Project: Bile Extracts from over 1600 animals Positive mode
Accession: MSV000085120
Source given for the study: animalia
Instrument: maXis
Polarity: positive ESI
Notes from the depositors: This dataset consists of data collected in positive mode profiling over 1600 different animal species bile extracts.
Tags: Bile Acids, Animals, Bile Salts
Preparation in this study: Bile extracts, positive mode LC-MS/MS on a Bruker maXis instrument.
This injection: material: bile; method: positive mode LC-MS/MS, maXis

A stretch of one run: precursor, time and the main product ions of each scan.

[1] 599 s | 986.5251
146.978 : 317 | 147.981 : 53 | 184.068 : 53 | 421.229 : 214 | 577.515 : 64 | 599.502 : 162 | 600.487 : 134 | 601.516 : 64 | 627.559 : 60 | 629.561 : 53 | 649.507 : 72 | 723.466 : 170 | 724.493 : 188 | 751.490 : 86 | 752.515 : 55 | 782.573 : 999 | 783.451 : 55 | 783.571 : 433 | 784.568 : 93 | 810.545 : 154 | 810.586 : 175 | 811.587 : 66 | 850.528 : 84

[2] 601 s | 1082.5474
146.983 : 237 | 627.528 : 153 | 628.490 : 48 | 749.471 : 54 | 751.522 : 184 | 752.492 : 72 | 752.541 : 93 | 782.564 : 91 | 808.469 : 49 | 808.573 : 165 | 809.540 : 100 | 809.585 : 73 | 810.442 : 83 | 810.597 : 999 | 811.602 : 565 | 812.500 : 45 | 812.603 : 200 | 832.581 : 50 | 878.582 : 63 | 879.569 : 87

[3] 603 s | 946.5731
146.983 : 767 | 605.552 : 153 | 606.557 : 80 | 625.514 : 84 | 627.528 : 377 | 628.533 : 137 | 749.502 : 83 | 751.519 : 466 | 752.519 : 196 | 753.533 : 57 | 808.585 : 131 | 809.579 : 99 | 810.598 : 999 | 811.598 : 456 | 812.609 : 131

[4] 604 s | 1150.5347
146.984 : 141 | 184.069 : 144 | 336.932 : 53 | 599.490 : 51 | 627.520 : 56 | 628.542 : 56 | 751.485 : 106 | 751.542 : 96 | 752.530 : 54 | 755.537 : 48 | 782.568 : 212 | 783.563 : 54 | 808.578 : 182 | 809.570 : 105 | 810.399 : 83 | 810.590 : 999 | 811.605 : 500 | 812.497 : 62 | 812.538 : 69 | 812.617 : 100 | 832.585 : 111 | 833.572 : 53 | 878.595 : 95 | 879.569 : 76

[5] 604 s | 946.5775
146.983 : 499 | 164.988 : 67 | 605.543 : 153 | 606.563 : 68 | 625.516 : 52 | 627.530 : 353 | 628.530 : 120 | 749.518 : 68 | 750.515 : 54 | 751.522 : 497 | 752.528 : 213 | 753.524 : 48 | 808.585 : 151 | 809.588 : 74 | 810.598 : 999 | 811.604 : 511 | 812.602 : 121

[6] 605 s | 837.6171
146.983 : 875 | 147.986 : 111 | 164.993 : 132 | 184.073 : 999 | 599.499 : 47 | 628.536 : 83 | 629.548 : 67 | 631.568 : 80 | 632.553 : 44 | 633.565 : 43 | 649.505 : 53 | 650.414 : 41 | 650.521 : 269 | 651.528 : 280 | 652.527 : 106 | 652.568 : 128 | 652.603 : 112 | 653.517 : 131 | 653.569 : 134 | 654.554 : 60 | 774.510 : 87 | 775.512 : 116 | 776.538 : 118 | 776.590 : 140 | 777.541 : 218 | 778.547 : 87 | 782.570 : 97 | 833.584 : 124 | 834.590 : 106 | 835.596 : 90 | 835.660 : 58 | 837.610 : 128

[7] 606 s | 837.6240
146.983 : 614 | 147.990 : 66 | 164.991 : 61 | 184.075 : 999 | 627.549 : 47 | 628.539 : 72 | 629.551 : 88 | 631.563 : 61 | 649.509 : 44 | 650.448 : 47 | 650.517 : 221 | 651.523 : 174 | 652.534 : 75 | 652.614 : 96 | 653.549 : 185 | 653.601 : 67 | 654.558 : 51 | 774.511 : 150 | 775.514 : 78 | 776.521 : 74 | 776.602 : 90 | 777.541 : 205 | 778.492 : 43 | 778.554 : 76 | 782.573 : 80 | 833.582 : 80 | 834.554 : 54 | 834.601 : 93 | 835.597 : 51 | 837.625 : 111

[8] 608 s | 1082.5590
146.984 : 245 | 164.989 : 45 | 627.435 : 42 | 627.530 : 141 | 628.529 : 46 | 723.482 : 60 | 749.498 : 77 | 750.519 : 81 | 751.411 : 43 | 751.525 : 199 | 752.521 : 150 | 782.526 : 52 | 782.574 : 119 | 808.492 : 77 | 808.591 : 159 | 809.541 : 56 | 809.599 : 50 | 810.433 : 63 | 810.602 : 999 | 811.436 : 53 | 811.501 : 90 | 811.607 : 417 | 812.600 : 154 | 813.641 : 71 | 832.579 : 59 | 878.585 : 91

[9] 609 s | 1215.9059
146.980 : 55 | 184.014 : 41 | 184.073 : 99 | 751.538 : 121 | 752.536 : 82 | 782.575 : 174 | 783.556 : 78 | 808.578 : 133 | 809.589 : 106 | 810.522 : 270 | 810.604 : 999 | 811.510 : 79 | 811.604 : 570 | 812.605 : 99 | 813.569 : 47 | 832.585 : 328 | 833.594 : 136 | 834.606 : 64 | 836.632 : 73 | 850.530 : 43 | 859.612 : 52 | 878.598 : 132

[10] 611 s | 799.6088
146.982 : 326 | 184.074 : 999 | 185.076 : 89 | 599.502 : 52 | 600.471 : 41 | 605.547 : 40 | 627.529 : 110 | 723.464 : 76 | 723.491 : 67 | 724.465 : 50 | 751.442 : 47 | 751.529 : 110 | 752.534 : 85 | 782.569 : 177 | 783.571 : 102 | 784.576 : 67 | 788.616 : 173 | 789.605 : 58 | 796.580 : 82 | 797.598 : 49 | 799.607 : 47

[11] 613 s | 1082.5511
751.510 : 48 | 782.573 : 98 | 783.544 : 47 | 808.586 : 149 | 809.575 : 87 | 810.406 : 63 | 810.601 : 999 | 811.507 : 68 | 811.606 : 378 | 812.607 : 89 | 832.589 : 42 | 878.579 : 166 | 879.617 : 61

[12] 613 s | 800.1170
146.984 : 287 | 184.075 : 999 | 185.078 : 63 | 627.536 : 79 | 723.504 : 49 | 724.505 : 52 | 751.519 : 153 | 752.528 : 68 | 782.572 : 87 | 783.568 : 71 | 784.577 : 46 | 788.609 : 82 | 789.610 : 45 | 798.508 : 51 | 798.596 : 41

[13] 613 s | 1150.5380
146.986 : 117 | 184.061 : 63 | 184.083 : 54 | 627.515 : 49 | 751.481 : 76 | 751.532 : 103 | 752.515 : 113 | 782.561 : 77 | 783.589 : 55 | 808.459 : 66 | 808.594 : 311 | 809.461 : 51 | 809.538 : 59 | 809.600 : 101 | 810.234 : 46 | 810.444 : 106 | 810.603 : 999 | 811.424 : 44 | 811.505 : 61 | 811.605 : 517 | 812.606 : 127 | 813.611 : 46 | 832.586 : 92 | 836.586 : 47 | 876.580 : 72 | 878.588 : 181 | 879.552 : 69

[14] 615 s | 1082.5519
146.982 : 119 | 627.523 : 115 | 628.541 : 81 | 749.517 : 47 | 751.538 : 212 | 752.537 : 122 | 782.571 : 63 | 783.562 : 48 | 808.579 : 172 | 809.581 : 96 | 810.441 : 57 | 810.598 : 999 | 811.474 : 70 | 811.606 : 572 | 812.489 : 52 | 812.598 : 210 | 832.574 : 48 | 878.591 : 52

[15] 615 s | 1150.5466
146.979 : 127 | 184.047 : 57 | 184.065 : 52 | 600.490 : 49 | 627.539 : 68 | 749.544 : 44 | 751.508 : 106 | 782.548 : 131 | 783.526 : 54 | 808.589 : 205 | 809.549 : 113 | 809.589 : 76 | 810.601 : 999 | 811.604 : 393 | 812.521 : 46 | 812.562 : 60 | 812.609 : 113 | 832.526 : 56 | 832.592 : 54 | 877.562 : 48 | 878.515 : 70 | 878.601 : 207 | 879.592 : 88 | 880.580 : 42 | 946.579 : 44

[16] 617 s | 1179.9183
146.969 : 75 | 184.015 : 62 | 184.073 : 531 | 185.073 : 69 | 599.474 : 44 | 599.501 : 68 | 724.468 : 84 | 751.505 : 68 | 756.542 : 44 | 760.493 : 58 | 760.562 : 140 | 761.576 : 138 | 782.398 : 88 | 782.443 : 68 | 782.567 : 675 | 783.356 : 43 | 783.583 : 258 | 784.495 : 50 | 784.572 : 172 | 786.598 : 60 | 788.603 : 240 | 789.604 : 140 | 796.611 : 44 | 808.547 : 55 | 808.579 : 87 | 809.601 : 116 | 810.371 : 52 | 810.598 : 999 | 811.448 : 44 | 811.497 : 85 | 811.590 : 339 | 812.621 : 135 | 832.529 : 43 | 832.612 : 120 | 833.583 : 50 | 878.580 : 112

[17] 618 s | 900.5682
120.082 : 60 | 146.984 : 862 | 184.081 : 126 | 185.049 : 57 | 298.134 : 65 | 341.308 : 110 | 578.514 : 56 | 627.544 : 120 | 628.492 : 79 | 649.346 : 60 | 649.519 : 556 | 650.522 : 313 | 651.520 : 91 | 653.522 : 85 | 723.492 : 61 | 724.491 : 51 | 751.529 : 74 | 752.491 : 52 | 773.393 : 91 | 773.509 : 487 | 774.507 : 264 | 775.423 : 48 | 775.519 : 80 | 776.521 : 59 | 777.567 : 70 | 782.577 : 173 | 783.577 : 71 | 810.607 : 141 | 811.603 : 120 | 812.523 : 54 | 832.481 : 147 | 832.584 : 999 | 833.585 : 481 | 834.595 : 179 | 835.588 : 148 | 836.591 : 131

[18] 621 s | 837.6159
146.984 : 999 | 147.986 : 50 | 184.075 : 748 | 185.075 : 83 | 341.314 : 70 | 628.532 : 77 | 631.562 : 82 | 649.508 : 81 | 650.455 : 82 | 650.521 : 434 | 651.453 : 42 | 651.508 : 146 | 652.540 : 63 | 652.594 : 74 | 653.554 : 194 | 653.611 : 57 | 654.564 : 101 | 774.438 : 54 | 774.525 : 125 | 775.508 : 70 | 776.577 : 75 | 777.546 : 86 | 778.548 : 63 | 833.589 : 125 | 834.564 : 69 | 835.530 : 48 | 835.651 : 56 | 837.612 : 132

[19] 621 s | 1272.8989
751.536 : 106 | 782.582 : 253 | 783.552 : 79 | 784.553 : 79 | 808.580 : 149 | 809.487 : 48 | 809.590 : 107 | 810.424 : 68 | 810.503 : 120 | 810.598 : 999 | 811.602 : 464 | 812.610 : 185 | 832.576 : 190 | 836.587 : 46 | 837.617 : 58 | 850.560 : 65 | 858.558 : 57 | 876.550 : 49 | 878.443 : 44 | 878.489 : 53 | 878.588 : 212 | 879.579 : 142 | 879.636 : 73 | 880.590 : 48 | 946.558 : 54

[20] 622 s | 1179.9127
146.982 : 65 | 184.073 : 612 | 185.074 : 76 | 723.435 : 78 | 723.498 : 147 | 751.524 : 229 | 760.523 : 171 | 760.580 : 166 | 761.600 : 102 | 762.579 : 60 | 777.518 : 70 | 780.533 : 61 | 782.468 : 121 | 782.559 : 787 | 783.449 : 76 | 783.563 : 329 | 784.586 : 241 | 788.516 : 88 | 788.618 : 338 | 789.612 : 123 | 790.619 : 109 | 806.598 : 69 | 808.350 : 71 | 808.581 : 188 | 809.590 : 123 | 810.457 : 100 | 810.597 : 999 | 811.604 : 546 | 812.612 : 128 | 832.591 : 95 | 833.601 : 89 | 834.577 : 62 | 878.486 : 75 | 878.607 : 110 | 879.589 : 72 | 879.625 : 94

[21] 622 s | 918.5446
146.936 : 51 | 146.984 : 999 | 184.076 : 64 | 226.957 : 48 | 467.256 : 47 | 577.512 : 254 | 599.469 : 158 | 599.502 : 300 | 600.510 : 236 | 601.493 : 83 | 605.562 : 75 | 628.518 : 53 | 650.551 : 49 | 723.488 : 303 | 724.225 : 45 | 724.391 : 42 | 724.485 : 105 | 724.521 : 158 | 725.501 : 66 | 773.522 : 44 | 774.516 : 42 | 782.477 : 118 | 782.569 : 913 | 783.463 : 69 | 783.572 : 391 | 784.510 : 59 | 784.577 : 187 | 810.598 : 137 | 811.588 : 40

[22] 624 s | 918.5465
146.934 : 75 | 146.983 : 854 | 158.968 : 88 | 164.995 : 85 | 184.076 : 66 | 299.125 : 55 | 445.272 : 77 | 577.442 : 66 | 577.517 : 225 | 578.518 : 95 | 599.502 : 371 | 600.457 : 69 | 600.505 : 263 | 625.522 : 55 | 627.504 : 80 | 643.569 : 59 | 649.534 : 55 | 723.495 : 657 | 724.463 : 197 | 724.511 : 244 | 725.455 : 71 | 751.497 : 80 | 752.518 : 98 | 780.568 : 103 | 782.341 : 66 | 782.393 : 60 | 782.452 : 111 | 782.570 : 999 | 783.575 : 400 | 784.577 : 218 | 785.482 : 61 | 810.572 : 94 | 810.634 : 75 | 832.474 : 60 | 832.588 : 133 | 847.335 : 55

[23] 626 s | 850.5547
146.983 : 828 | 164.993 : 64 | 184.068 : 64 | 337.269 : 41 | 441.228 : 45 | 467.241 : 55 | 577.511 : 296 | 578.519 : 106 | 599.407 : 49 | 599.497 : 527 | 600.506 : 228 | 601.475 : 81 | 665.559 : 48 | 723.487 : 641 | 724.490 : 181 | 725.493 : 87 | 782.369 : 40 | 782.457 : 133 | 782.568 : 999 | 783.563 : 439 | 784.498 : 67 | 784.560 : 193 | 788.611 : 44

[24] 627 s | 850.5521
109.105 : 55 | 146.940 : 57 | 146.983 : 835 | 184.048 : 44 | 184.073 : 177 | 467.261 : 44 | 577.513 : 252 | 578.476 : 48 | 578.518 : 75 | 599.499 : 411 | 600.496 : 242 | 601.494 : 53 | 666.559 : 43 | 723.374 : 56 | 723.489 : 439 | 724.486 : 261 | 725.501 : 80 | 726.515 : 42 | 782.561 : 999 | 783.571 : 387 | 784.565 : 132 | 785.602 : 43

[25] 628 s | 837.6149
109.106 : 56 | 146.981 : 950 | 164.990 : 85 | 184.074 : 999 | 185.076 : 70 | 186.078 : 40 | 341.289 : 52 | 342.259 : 46 | 444.265 : 47 | 469.275 : 44 | 628.551 : 58 | 629.518 : 46 | 629.573 : 44 | 631.548 : 72 | 632.572 : 43 | 649.507 : 69 | 650.352 : 49 | 650.419 : 46 | 650.506 : 244 | 651.525 : 200 | 652.547 : 92 | 652.597 : 167 | 653.449 : 48 | 653.544 : 154 | 654.538 : 114 | 774.504 : 148 | 775.522 : 98 | 776.555 : 75 | 776.606 : 98 | 777.529 : 103 | 778.552 : 53 | 782.551 : 44 | 833.578 : 88 | 834.577 : 121 | 835.647 : 73 | 837.624 : 148

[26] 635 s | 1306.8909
146.985 : 60 | 556.874 : 59 | 782.574 : 175 | 783.480 : 57 | 783.565 : 241 | 808.537 : 71 | 808.589 : 171 | 809.591 : 105 | 810.484 : 99 | 810.593 : 999 | 811.498 : 82 | 811.599 : 523 | 812.566 : 74 | 812.618 : 152 | 832.568 : 112 | 833.575 : 112 | 836.622 : 78 | 850.528 : 159 | 876.554 : 99 | 878.416 : 72 | 878.520 : 143 | 878.585 : 175 | 879.602 : 70 | 896.568 : 63 | 900.567 : 69 | 946.471 : 55 | 946.537 : 80

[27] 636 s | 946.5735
146.982 : 543 | 605.553 : 127 | 606.544 : 56 | 625.515 : 55 | 626.516 : 49 | 627.534 : 309 | 628.540 : 124 | 749.500 : 60 | 751.526 : 334 | 752.530 : 153 | 753.516 : 57 | 808.584 : 158 | 809.579 : 41 | 810.596 : 999 | 811.603 : 455 | 812.606 : 122

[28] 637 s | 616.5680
616.561 : 999

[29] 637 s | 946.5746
146.984 : 665 | 164.996 : 48 | 605.551 : 111 | 606.552 : 65 | 625.517 : 69 | 626.512 : 49 | 627.534 : 337 | 628.535 : 172 | 629.526 : 46 | 749.503 : 56 | 751.532 : 438 | 752.532 : 279 | 753.523 : 74 | 808.593 : 172 | 809.593 : 72 | 810.602 : 999 | 811.606 : 495 | 812.601 : 173

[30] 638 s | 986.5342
146.982 : 448 | 147.993 : 55 | 184.081 : 106 | 226.958 : 80 | 467.247 : 64 | 577.500 : 54 | 599.499 : 225 | 600.478 : 61 | 603.445 : 54 | 629.541 : 56 | 649.527 : 53 | 723.397 : 82 | 723.503 : 274 | 724.501 : 133 | 725.480 : 78 | 749.523 : 53 | 751.510 : 55 | 773.535 : 72 | 782.571 : 999 | 783.564 : 517 | 784.540 : 77 | 784.596 : 53 | 808.609 : 54 | 810.607 : 130 | 811.605 : 240 | 833.584 : 76 | 850.565 : 97 | 851.506 : 79

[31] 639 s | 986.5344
146.944 : 77 | 146.982 : 390 | 164.994 : 87 | 184.074 : 75 | 226.958 : 51 | 467.273 : 51 | 577.507 : 68 | 599.492 : 186 | 600.499 : 107 | 627.535 : 104 | 628.543 : 72 | 632.606 : 53 | 649.513 : 68 | 650.507 : 95 | 723.501 : 300 | 724.509 : 189 | 725.525 : 86 | 751.429 : 84 | 773.508 : 125 | 780.551 : 67 | 782.385 : 52 | 782.435 : 81 | 782.575 : 999 | 783.414 : 62 | 783.519 : 157 | 783.578 : 397 | 784.595 : 183 | 785.580 : 67 | 808.637 : 55 | 810.524 : 67 | 810.613 : 265 | 811.614 : 148 | 832.560 : 53 | 832.599 : 72 | 834.612 : 62 | 850.536 : 76

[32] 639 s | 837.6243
146.984 : 850 | 147.977 : 49 | 164.992 : 50 | 184.075 : 999 | 226.948 : 62 | 342.284 : 49 | 628.541 : 76 | 631.583 : 74 | 632.549 : 67 | 649.509 : 56 | 650.526 : 324 | 651.536 : 135 | 652.534 : 132 | 652.599 : 162 | 653.455 : 65 | 653.504 : 116 | 653.546 : 273 | 653.613 : 114 | 654.533 : 72 | 773.529 : 64 | 774.428 : 51 | 774.512 : 125 | 775.455 : 70 | 775.523 : 112 | 776.527 : 56 | 776.587 : 77 | 777.498 : 61 | 777.543 : 139 | 777.623 : 47 | 778.508 : 69 | 778.550 : 58 | 782.600 : 61 | 833.574 : 168 | 833.626 : 62 | 834.599 : 154 | 835.589 : 65

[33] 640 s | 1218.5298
146.985 : 147 | 184.076 : 186 | 198.099 : 45 | 605.564 : 50 | 627.471 : 43 | 627.536 : 79 | 649.507 : 66 | 723.520 : 44 | 749.492 : 44 | 751.503 : 200 | 751.532 : 182 | 752.518 : 112 | 773.500 : 50 | 774.532 : 43 | 782.502 : 47 | 782.565 : 170 | 783.584 : 74 | 808.582 : 150 | 809.580 : 117 | 810.602 : 999 | 811.435 : 42 | 811.604 : 581 | 812.594 : 140 | 832.523 : 119 | 832.582 : 263 | 833.593 : 175 | 834.602 : 40 | 836.614 : 98 | 878.596 : 122 | 879.589 : 82

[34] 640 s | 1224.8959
184.070 : 53 | 751.540 : 69 | 752.533 : 72 | 782.448 : 77 | 782.559 : 476 | 783.576 : 262 | 784.513 : 101 | 784.572 : 135 | 808.570 : 199 | 809.554 : 131 | 810.344 : 74 | 810.598 : 999 | 811.442 : 61 | 811.470 : 81 | 811.606 : 674 | 812.594 : 126 | 812.626 : 158 | 813.617 : 90 | 832.591 : 259 | 833.591 : 129 | 834.619 : 68 | 835.542 : 57 | 836.675 : 61 | 850.591 : 55 | 851.540 : 64 | 878.587 : 89 | 879.570 : 53 | 949.511 : 64

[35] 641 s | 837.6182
133.107 : 42 | 146.986 : 999 | 147.989 : 50 | 184.031 : 48 | 184.075 : 919 | 226.950 : 83 | 342.300 : 59 | 447.282 : 41 | 491.261 : 59 | 628.554 : 53 | 629.539 : 69 | 631.513 : 59 | 631.563 : 72 | 632.540 : 44 | 649.512 : 92 | 650.441 : 63 | 650.526 : 227 | 651.517 : 179 | 652.525 : 63 | 652.607 : 149 | 653.544 : 235 | 654.553 : 127 | 654.623 : 51 | 774.511 : 133 | 775.519 : 99 | 776.527 : 91 | 776.589 : 113 | 777.466 : 41 | 777.540 : 181 | 778.480 : 72 | 778.543 : 69 | 782.580 : 47 | 833.585 : 159 | 834.593 : 152 | 835.590 : 58 | 837.622 : 170

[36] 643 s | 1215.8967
184.074 : 96 | 751.536 : 96 | 752.513 : 51 | 774.519 : 65 | 782.528 : 120 | 783.529 : 79 | 783.563 : 98 | 784.569 : 40 | 808.530 : 76 | 808.593 : 171 | 809.587 : 123 | 810.591 : 999 | 811.504 : 49 | 811.601 : 407 | 812.609 : 133 | 832.583 : 348 | 833.586 : 186 | 834.542 : 44 | 834.589 : 53 | 835.602 : 77 | 836.588 : 75 | 876.565 : 63 | 878.457 : 44 | 878.558 : 140 | 879.533 : 49 | 879.586 : 40 | 879.642 : 41 | 946.558 : 62 | 1082.531 : 44

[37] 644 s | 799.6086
146.985 : 258 | 184.073 : 999 | 599.498 : 68 | 627.537 : 98 | 628.539 : 48 | 723.492 : 92 | 737.512 : 43 | 751.533 : 97 | 752.514 : 53 | 782.570 : 138 | 783.544 : 77 | 783.581 : 54 | 788.548 : 41 | 788.612 : 69 | 789.621 : 46 | 797.596 : 46 | 799.616 : 43

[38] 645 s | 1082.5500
751.532 : 48 | 752.527 : 41 | 782.551 : 65 | 808.577 : 150 | 809.468 : 58 | 809.580 : 108 | 809.639 : 62 | 810.412 : 45 | 810.597 : 999 | 811.603 : 582 | 812.602 : 181 | 832.548 : 43 | 876.589 : 56 | 878.583 : 208 | 879.569 : 105 | 880.607 : 43 | 946.577 : 71

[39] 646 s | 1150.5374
752.550 : 59 | 753.527 : 47 | 782.476 : 54 | 782.530 : 83 | 782.565 : 104 | 783.575 : 67 | 808.553 : 182 | 808.592 : 203 | 809.476 : 53 | 809.528 : 54 | 809.576 : 185 | 810.456 : 112 | 810.594 : 999 | 811.438 : 58 | 811.592 : 622 | 812.590 : 132 | 832.516 : 49 | 833.608 : 68 | 876.577 : 79 | 878.573 : 543 | 879.587 : 285 | 880.561 : 121 | 946.544 : 110 | 947.567 : 51 | 1014.493 : 57

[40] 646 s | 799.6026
146.983 : 297 | 184.073 : 999 | 185.081 : 76 | 599.499 : 48 | 605.550 : 48 | 625.508 : 58 | 627.517 : 79 | 628.524 : 49 | 723.493 : 56 | 724.494 : 45 | 737.522 : 45 | 751.532 : 97 | 752.537 : 52 | 782.559 : 135 | 783.566 : 83 | 788.546 : 60 | 788.619 : 114 | 789.619 : 46 | 796.581 : 52
